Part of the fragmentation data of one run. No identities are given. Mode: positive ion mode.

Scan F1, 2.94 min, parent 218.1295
Dominant, over 50%: 91.0106 / 145.0672. Major, 15 to 50%: 105.0289 / 117.0321 / 129.0335 / 143.0523 / 218.1309. Minor, 4 to 15%: 92.0136 / 115.0156 / 118.0346 / 119.0459 / 128.0276 / 130.0392 / 145.0308 / 146.0705 / 157.0697 / 159.0843 / 169.0710.

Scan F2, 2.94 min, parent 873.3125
Dominant, over 50%: 333.0769. Major, 15 to 50%: 106.0244 / 160.0110 / 175.0573 / 191.0548 / 215.0569 / 334.0813 / 382.1772 / 405.1474 / 540.1899 / 541.2189 / 555.2330 / 714.2745. Minor, 4 to 15%: 192.0860 / 208.0830 / 324.1207 / 556.2358 / 873.3123.

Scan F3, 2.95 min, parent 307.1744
Dominant, over 50%: 105.0295 / 107.0084 / 107.0448 / 119.0468 / 121.0630 / 123.0435 / 133.0300 / 133.0652 / 135.0460 / 145.0688 / 147.0839 / 149.0627 / 151.0436 / 159.0856 / 161.0644 / 175.0824 / 205.0972. Major, 15 to 50%: 137.0610.

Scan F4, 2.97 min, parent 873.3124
Dominant, over 50%: 333.0769. Major, 15 to 50%: 106.0244 / 160.0117 / 175.0575 / 191.0544 / 192.0858 / 215.0580 / 324.1208 / 334.0815 / 382.1768 / 405.1467 / 540.1895 / 541.2174 / 555.2336 / 714.2743 / 873.3143. Minor, 4 to 15%: 364.1654 / 715.2775.

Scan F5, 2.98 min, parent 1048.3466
Dominant, over 50%: 333.0771 / 571.2283 / 730.2697 / 889.3082. Major, 15 to 50%: 106.0243 / 160.0116 / 208.0838 / 381.1456 / 398.1734 / 438.1693 / 540.1899 / 543.2313 / 572.2309 / 731.2721 / 890.3125 / 1048.3467. Minor, 4 to 15%: 483.1642 / 699.2290.

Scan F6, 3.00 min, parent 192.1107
Dominant, over 50%: 91.0106 / 119.0120. Major, 15 to 50%: 192.1116. Minor, 4 to 15%: 64.9893 / 93.0271 / 95.0071 / 105.0044 / 105.0293 / 107.0086 / 107.0459 / 109.0251 / 115.0143 / 118.0249 / 119.0467 / 120.0136 / 121.0616 / 135.0479 / 147.0468.

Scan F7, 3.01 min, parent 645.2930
Dominant, over 50%: 490.1926. Major, 15 to 50%: 160.0114 / 333.1903 / 377.2188 / 491.1963. Minor, 4 to 15%: 106.0244 / 129.0913 / 279.0760 / 333.0767 / 334.1928 / 347.1689 / 391.1999 / 430.1720 / 458.1647 / 492.1996. Trace, up to 4%: 335.1685 / 337.1423 / 642.3951.

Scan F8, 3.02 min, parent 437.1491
Dominant, over 50%: 160.0112 / 435.2281. Major, 15 to 50%: 106.0245 / 113.9981 / 175.0568 / 201.0398 / 259.0515 / 333.0767. Minor, 4 to 15%: 147.0577 / 157.0437 / 161.0137 / 173.0419 / 187.0596 / 191.0542 / 207.0670 / 213.0413 / 215.0567 / 334.0796.

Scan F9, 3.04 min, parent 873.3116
Dominant, over 50%: 160.0116 / 333.0767. Major, 15 to 50%: 106.0247. Minor, 4 to 15%: 113.9977 / 161.0135 / 201.0394 / 208.0839 / 217.0402 / 259.0513 / 324.1203 / 334.0807 / 377.2187 / 381.1458 / 382.1773 / 540.1887 / 555.2308 / 571.2288 / 714.2742.

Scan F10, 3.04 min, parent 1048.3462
Dominant, over 50%: 160.0117 / 333.0760 / 571.2280 / 730.2684. Major, 15 to 50%: 106.0244 / 217.0410 / 334.0797 / 381.1461 / 438.1712 / 540.1863 / 543.2320 / 572.2319 / 731.2719 / 889.3075 / 890.3123 / 1048.3459. Minor, 4 to 15%: 155.0393 / 398.1729.

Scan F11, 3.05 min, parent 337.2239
Dominant, over 50%: 107.0085 / 133.0291 / 149.0631 / 161.0649 / 175.0825. Major, 15 to 50%: 89.0158 / 105.0289 / 119.0472 / 121.0266 / 123.0429 / 133.0499 / 135.0452 / 147.0471 / 147.0835 / 281.0734 / 281.1574. Minor, 4 to 15%: 107.0449 / 205.0971.

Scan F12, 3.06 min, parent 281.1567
Dominant, over 50%: 107.0085 / 133.0289. Major, 15 to 50%: 91.0107 / 105.0288 / 109.0614 / 119.0475 / 121.0266 / 135.0451 / 137.0614 / 147.0476 / 149.0629 / 175.0825. Minor, 4 to 15%: 89.0152 / 108.0126 / 116.0229 / 129.0347 / 147.0837 / 159.0562.

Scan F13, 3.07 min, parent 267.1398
Dominant, over 50%: 107.0086 / 135.0452. Minor, 4 to 15%: 89.0156 / 91.0105 / 95.0060 / 95.0425 / 105.0292 / 107.0444 / 108.0125 / 109.0610 / 115.0146 / 119.0472 / 121.0266 / 121.0636 / 133.0295 / 133.0645 / 136.0499 / 161.0652.

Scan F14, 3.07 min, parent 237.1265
Dominant, over 50%: 107.0086. Major, 15 to 50%: 91.0104 / 95.0067 / 105.0301 / 133.0286 / 135.0443. Minor, 4 to 15%: 71.9960 / 107.0438 / 109.0613 / 119.0460 / 121.0268 / 123.0074 / 123.0423 / 133.0657 / 137.0605 / 147.0454 / 148.9899 / 149.0630.

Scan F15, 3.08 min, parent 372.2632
Dominant, over 50%: 133.0296 / 133.0504 / 135.0449 / 149.0628 / 161.0646 / 175.0826 / 267.1404 / 281.1572. Major, 15 to 50%: 89.0155 / 107.0087 / 121.0275 / 147.0471 / 147.0835 / 176.0857 / 219.1152 / 282.1605. Minor, 4 to 15%: 102.9974 / 253.1244.

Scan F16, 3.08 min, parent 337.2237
Dominant, over 50%: 107.0091 / 107.0448 / 121.0275 / 123.0425 / 133.0291 / 149.0631 / 161.0659 / 175.0820. Major, 15 to 50%: 95.0427 / 109.0616 / 119.0477 / 121.0632 / 123.0793 / 133.0654 / 135.0454 / 145.0674 / 147.0472 / 147.0848.

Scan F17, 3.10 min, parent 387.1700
Dominant, over 50%: 105.0293. Major, 15 to 50%: 121.0267 / 265.1396. Minor, 4 to 15%: 93.0271 / 95.0432 / 98.9420 / 106.0327 / 109.0613 / 121.0623 / 123.0428 / 123.0804 / 135.0455 / 149.0986 / 266.1443 / 301.0459 / 325.2608 / 343.1928 / 385.2458.

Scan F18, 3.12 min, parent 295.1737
Dominant, over 50%: 91.0111 / 107.0453 / 109.0613 / 119.0476 / 121.0639 / 123.0425 / 133.0657 / 137.0605 / 148.9905. Major, 15 to 50%: 95.0428 / 123.0797 / 131.0497 / 135.0803 / 145.0681 / 147.0836 / 151.0798 / 159.0844 / 161.0654.

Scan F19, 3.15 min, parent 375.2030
Dominant, over 50%: 375.2033. Minor, 4 to 15%: 111.0021 / 126.9998 / 157.0307 / 290.1314. Trace, up to 4%: 97.9918 / 119.0470 / 121.0640 / 145.0670 / 156.0434 / 158.0338 / 173.0651 / 175.0446 / 232.0843 / 248.0795 / 255.2135 / 291.1363 / 322.1259.

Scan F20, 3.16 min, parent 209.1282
Dominant, over 50%: 139.0408 / 155.0750 / 179.0771 / 193.0949 / 209.1271. Major, 15 to 50%: 91.0117 / 105.0289 / 107.0418 / 111.0046 / 119.0482 / 123.0432 / 133.0650 / 135.0453 / 149.0617 / 151.0415 / 151.0778 / 153.0580 / 194.1043.

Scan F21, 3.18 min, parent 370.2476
Dominant, over 50%: 191.0798 / 267.1396 / 268.2451. Major, 15 to 50%: 89.0153 / 121.0265 / 121.0639 / 123.0433 / 133.0510 / 135.0452 / 147.0468 / 149.0628 / 161.0646 / 165.0604 / 173.0664 / 192.0828 / 209.0924 / 235.1113 / 279.1421.

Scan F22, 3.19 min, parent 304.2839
Dominant, over 50%: 91.0108 / 212.2130. Major, 15 to 50%: 141.9977 / 304.2848. Minor, 4 to 15%: 92.0144 / 95.0429 / 105.0294 / 109.0611 / 119.0484 / 121.0629 / 123.0794 / 143.0001 / 147.0828 / 149.0621 / 171.0877 / 189.0993 / 213.2159 / 258.1074.

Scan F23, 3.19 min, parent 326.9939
Dominant, over 50%: 98.9420 / 193.0748. Major, 15 to 50%: 109.0609 / 115.0153 / 137.0622 / 178.0491 / 325.3075. Minor, 4 to 15%: 93.0265 / 95.0423 / 119.0469 / 121.0637 / 123.0426 / 123.0791 / 133.0651 / 135.0825 / 147.0827 / 149.1001 / 159.0860.

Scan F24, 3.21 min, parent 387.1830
Dominant, over 50%: 174.9864. Major, 15 to 50%: 95.0433 / 107.0461 / 109.0602 / 121.0635 / 123.0428 / 123.0798 / 137.0614 / 147.0843 / 173.0423 / 331.1174 / 331.1747 / 385.2803. Minor, 4 to 15%: 135.0826 / 149.0983 / 159.0856 / 265.1377 / 325.2602.

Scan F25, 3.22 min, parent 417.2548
Dominant, over 50%: 119.0475. Major, 15 to 50%: 135.0453 / 415.2942. Minor, 4 to 15%: 91.0102 / 107.0450 / 120.0510 / 133.0293 / 145.0682. Trace, up to 4%: 105.0292 / 109.0607 / 111.0042 / 117.0317 / 121.0623 / 173.0667 / 219.0329 / 417.2601.

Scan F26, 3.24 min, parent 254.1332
Dominant, over 50%: 122.0228. Major, 15 to 50%: 67.0047 / 91.0102 / 95.0425 / 104.9930 / 107.0448 / 109.0606 / 121.0635 / 123.0795 / 133.0655 / 149.0992 / 254.1337. Minor, 4 to 15%: 79.0083 / 81.0238 / 93.0261 / 105.0296 / 135.0811 / 174.0621.

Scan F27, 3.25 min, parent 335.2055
Dominant, over 50%: 141.0209 / 201.0650. Major, 15 to 50%: 104.9922 / 105.0288 / 109.0618 / 119.0475 / 121.0631 / 123.0072 / 123.0429 / 133.0652 / 137.0606 / 145.0679 / 151.0417 / 281.0757 / 333.1907 / 335.2048. Minor, 4 to 15%: 107.0457 / 202.0684.

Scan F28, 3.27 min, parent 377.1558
Dominant, over 50%: 157.0693 / 257.0530. Major, 15 to 50%: 115.0155 / 133.0291 / 185.0238 / 193.0744 / 201.0205 / 203.0359 / 219.0337 / 258.0559 / 359.1446. Minor, 4 to 15%: 117.0315 / 124.9783 / 158.9888 / 175.0825 / 194.0768 / 360.1487 / 377.1559.

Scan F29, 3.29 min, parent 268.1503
Dominant, over 50%: 136.0407. Major, 15 to 50%: 67.0056 / 91.0104 / 93.0268 / 104.9923 / 105.0288 / 109.0608 / 119.0115 / 119.0475 / 133.0651 / 268.1520. Minor, 4 to 15%: 95.0431 / 107.0456 / 122.0220 / 123.0803 / 135.0816 / 137.0435 / 147.0843.

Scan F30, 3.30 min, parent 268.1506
Dominant, over 50%: 105.0283 / 119.0476 / 133.0657 / 136.0401. Major, 15 to 50%: 67.0045 / 81.0238 / 91.0108 / 93.0281 / 104.9917 / 107.0454 / 109.0608 / 121.0627 / 122.0220 / 123.0786 / 135.0803 / 147.0818 / 151.0796 / 268.1535.

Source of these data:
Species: Pseudo-nitzschia multistriata
MS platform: impact HD
Preparation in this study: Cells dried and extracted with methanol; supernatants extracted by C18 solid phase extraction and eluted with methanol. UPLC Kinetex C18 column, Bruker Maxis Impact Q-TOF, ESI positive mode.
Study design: and exo-metabolomes of different Pseudo-nitzschia multistriata diatom strains were profiled by LC-MS/MS. Cell pellets (endometabolome) and culture medium extracts (exometabolome) from many strains were analysed, together with medium blanks and QC runs.
Run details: extract: methanol; C18 solid phase extraction; material: culture supernatant (exometabolome)
Project: Pseudo-nitzschia multistriata
